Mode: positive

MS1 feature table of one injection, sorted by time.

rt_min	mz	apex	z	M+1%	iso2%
0.46	163.940	8.1e0	-	-	-
0.47	143.961	3.2e1	-	-	-
0.47	130.009	8.1e0	-	-	-
0.47	242.893	6.1e0	-	-	-
0.48	156.967	1.1e1	-	-	-
0.49	149.950	7.1e0	-	-	-
0.50	129.955	7.1e0	-	-	-
0.52	145.937	4.1e1	-	-	-
0.52	241.893	1.5e1	-	-	-
0.52	241.883	2.0e1	-	-	-
0.52	139.968	1.7e1	-	-	-
0.52	118.945	1.4e1	-	-	-
0.53	118.941	1.9e1	-	-	-
0.53	262.862	1.1e1	-	-	-
0.54	115.965	1.4e1	-	-	-
0.56	117.936	3.1e1	-	-	-
0.56	111.969	8.1e0	-	-	-
0.57	112.961	1.3e1	-	-	-
0.57	102.013	8.2e0	-	-	-
0.58	101.966	7.2e0	-	-	-
0.59	275.887	8.1e0	-	-	-
0.61	107.950	1.2e1	-	-	-
0.61	236.941	1.1e1	-	-	-
0.61	130.010	8.1e0	-	-	-
0.62	118.946	1.6e1	-	-	-
0.62	111.021	8.1e0	-	-	-
0.63	135.945	2.0e1	-	-	-
0.63	139.030	5.7e0	-	-	-
0.64	143.961	2.9e1	-	-	-
0.65	145.934	3.1e1	-	-	-
0.65	139.964	1.6e1	-	-	-
0.65	195.911	1.4e1	-	-	-
0.67	128.953	4.6e1	-	-	-
0.69	146.165	4.8e1	-	-	-
0.70	528.891	4.5e1	-	-	-
0.70	123.044	3.9e1	-	-	-
0.70	678.827	2.0e1	-	-	-
0.71	557.854	4.7e1	-	-	-
0.71	610.881	4.6e1	-	-	-
0.71	450.900	4.5e1	-	-	-
0.71	446.827	3.9e1	-	-	-
0.71	129.023	3.5e1	-	-	-
0.71	611.886	3.4e1	-	-	-
0.71	115.990	3.0e1	-	-	-
0.71	872.803	2.5e1	-	-	-
0.72	441.876	4.1e1	-	-	-
0.72	757.831	3.8e1	-	-	-
0.72	110.265	3.4e1	-	-	-
0.72	442.875	3.3e1	-	-	-
0.72	713.792	2.5e1	-	-	-
0.72	242.007	2.3e1	-	-	-
0.73	481.849	3.0e1	-	-	-
0.73	336.918	1.6e1	-	-	-
0.74	232.928	2.7e1	-	-	-
0.79	854.566	4.5e1	-	-	-
0.80	1396.284	4.2e1	-	-	-
0.83	176.894	3.0e1	-	-	-
0.85	131.055	3.2e1	-	-	-
0.85	581.926	2.6e1	-	-	-
0.87	203.055	4.4e1	-	-	-
0.88	118.086	3.6e1	-	-	-
0.90	591.043	2.3e1	-	-	-
0.90	249.039	4.0e1	-	-	-
0.93	115.044	2.7e1	-	-	-
0.93	129.060	1.6e1	-	-	-
0.94	134.046	4.5e1	-	-	-
0.94	109.029	3.6e1	-	-	-
0.94	432.169	3.1e1	-	-	-
0.95	112.050	3.8e1	-	-	-
0.95	414.044	3.5e1	-	-	-
0.95	160.094	2.6e1	-	-	-
0.95	305.146	2.1e1	-	-	-
0.95	462.178	2.0e1	-	-	-
0.96	839.122	2.1e1	-	-	-
0.96	133.059	2.1e1	-	-	-
0.96	370.071	1.8e1	-	-	-
0.96	531.062	4.2e1	-	-	-
0.98	293.058	3.2e1	-	-	-
1.01	494.022	2.3e1	-	-	-
1.01	322.083	2.3e1	-	-	-
1.01	102.060	1.5e1	-	-	-
1.02	185.012	3.6e1	-	-	-
1.04	514.137	1.3e1	-	-	-
1.06	495.003	2.3e1	-	-	-
1.07	105.112	8.8e0	-	-	-
1.07	130.966	1.4e1	-	-	-
1.07	258.113	9.1e0	-	-	-
1.07	159.948	8.9e0	-	-	-
1.07	120.070	5.1e0	-	-	-
1.08	113.964	2.9e1	-	-	-
1.08	101.020	7.8e0	-	-	-
1.09	382.088	4.5e1	-	-	-
1.10	115.040	1.6e1	-	-	-
1.10	210.942	1.1e1	-	-	-
1.10	189.957	7.1e0	-	-	-
1.11	157.013	2.6e1	-	-	-
1.11	393.991	2.4e1	-	-	-
1.11	129.022	1.0e1	-	-	-
1.12	322.972	4.8e1	-	-	-
1.12	543.131	2.3e1	-	-	-
1.12	133.064	7.1e0	-	-	-
1.13	141.960	2.4e1	-	-	-
1.14	334.968	2.3e1	-	-	-
1.14	393.978	1.6e1	-	-	-
1.14	143.031	1.3e1	-	-	-
1.15	362.996	3.6e1	-	-	-
1.16	128.954	2.2e1	-	-	-
1.16	189.037	1.7e1	-	-	-
1.16	314.985	1.1e1	-	-	-
1.19	145.053	6.1e0	-	-	-
1.21	113.968	2.8e1	-	-	-
1.22	141.023	8.1e0	-	-	-
1.22	357.911	6.8e0	-	-	-
1.23	382.080	2.4e1	-	-	-
1.23	158.966	3.0e1	-	-	-
1.23	134.050	9.7e0	-	-	-
1.24	242.990	4.2e1	-	-	-
1.24	128.951	3.1e1	-	-	-
1.24	406.993	1.2e1	-	-	-
1.25	277.105	4.0e1	-	-	-
1.25	130.052	2.7e1	-	-	-
1.25	117.941	1.4e1	-	-	-
1.25	127.041	1.4e1	-	-	-
1.26	222.061	9.4e0	-	-	-
1.27	152.059	4.3e1	-	-	-
1.27	217.953	1.2e1	-	-	-
1.27	115.958	8.4e0	-	-	-
1.28	169.995	1.2e1	-	-	-
1.28	114.970	9.1e0	-	-	-
1.29	263.015	4.8e1	-	-	-
1.29	396.038	1.4e1	-	-	-
1.29	259.963	1.3e1	-	-	-
1.29	111.026	6.3e0	-	-	-
1.29	101.021	1.3e1	-	-	-
1.30	308.097	4.5e1	-	-	-
1.30	136.062	4.3e1	-	-	-
1.30	242.558	2.6e1	-	-	-
1.30	115.039	1.8e1	-	-	-
1.30	438.015	6.1e0	-	-	-
1.31	279.043	1.2e1	-	-	-
1.32	117.938	9.1e0	-	-	-
1.32	464.971	5.9e0	-	-	-
1.33	169.016	4.5e1	-	-	-
1.33	113.963	3.0e1	-	-	-
1.33	365.094	1.3e1	-	-	-
1.33	244.999	1.2e1	-	-	-
1.34	242.995	4.5e1	-	-	-
1.34	113.024	1.8e1	-	-	-
1.34	451.049	1.5e1	-	-	-
1.34	125.022	1.3e1	-	-	-
1.34	222.053	7.1e0	-	-	-
1.34	143.033	1.5e1	-	-	-
1.34	320.139	5.1e0	-	-	-
1.36	389.970	6.1e0	-	-	-
1.37	143.959	1.6e1	-	-	-
1.38	128.954	3.6e1	-	-	-
1.38	130.968	2.9e1	-	-	-
1.38	134.042	7.1e0	-	-	-
1.38	357.967	6.1e0	-	-	-
1.39	158.962	3.4e1	-	-	-
1.40	259.961	1.5e1	-	-	-
1.40	189.043	2.1e1	-	-	-
1.40	123.056	7.1e0	-	-	-
1.40	377.939	5.1e0	-	-	-
1.42	285.958	1.9e1	-	-	-
1.42	127.036	8.1e0	-	-	-
1.43	104.054	3.8e1	-	-	-
1.44	104.104	2.7e1	-	-	-
1.45	307.081	8.1e0	-	-	-
1.45	348.073	2.7e1	-	-	-
1.46	285.951	2.2e1	-	-	-
1.46	392.964	9.1e0	-	-	-
1.48	338.988	5.1e0	-	-	-
1.50	320.151	1.7e1	-	-	-
1.50	187.025	1.5e1	-	-	-
1.51	143.035	4.3e1	-	-	-
1.51	452.982	2.9e1	-	-	-
1.51	247.130	2.9e1	-	-	-
1.51	123.007	1.5e1	-	-	-
1.51	141.020	4.5e1	-	-	-
1.51	451.981	3.0e1	-	-	-
1.51	256.130	2.1e1	-	-	-
1.51	115.036	1.1e1	-	-	-
1.51	345.960	6.1e0	-	-	-
1.51	131.955	5.1e0	-	-	-
1.52	683.914	3.3e1	-	-	-
1.52	193.039	1.5e1	-	-	-
1.52	433.974	1.4e1	-	-	-
1.52	874.922	1.4e1	-	-	-
1.52	116.071	1.3e1	-	-	-
1.53	442.975	4.5e1	-	-	-
1.53	391.987	4.0e1	-	-	-
1.53	322.085	2.3e1	-	-	-
1.53	193.033	2.2e1	-	-	-
1.53	435.963	1.9e1	-	-	-
1.53	187.111	1.8e1	-	-	-
1.53	332.131	9.1e0	-	-	-
1.53	233.007	6.1e0	-	-	-
1.53	332.972	5.1e0	-	-	-
1.54	215.019	4.8e1	-	-	-
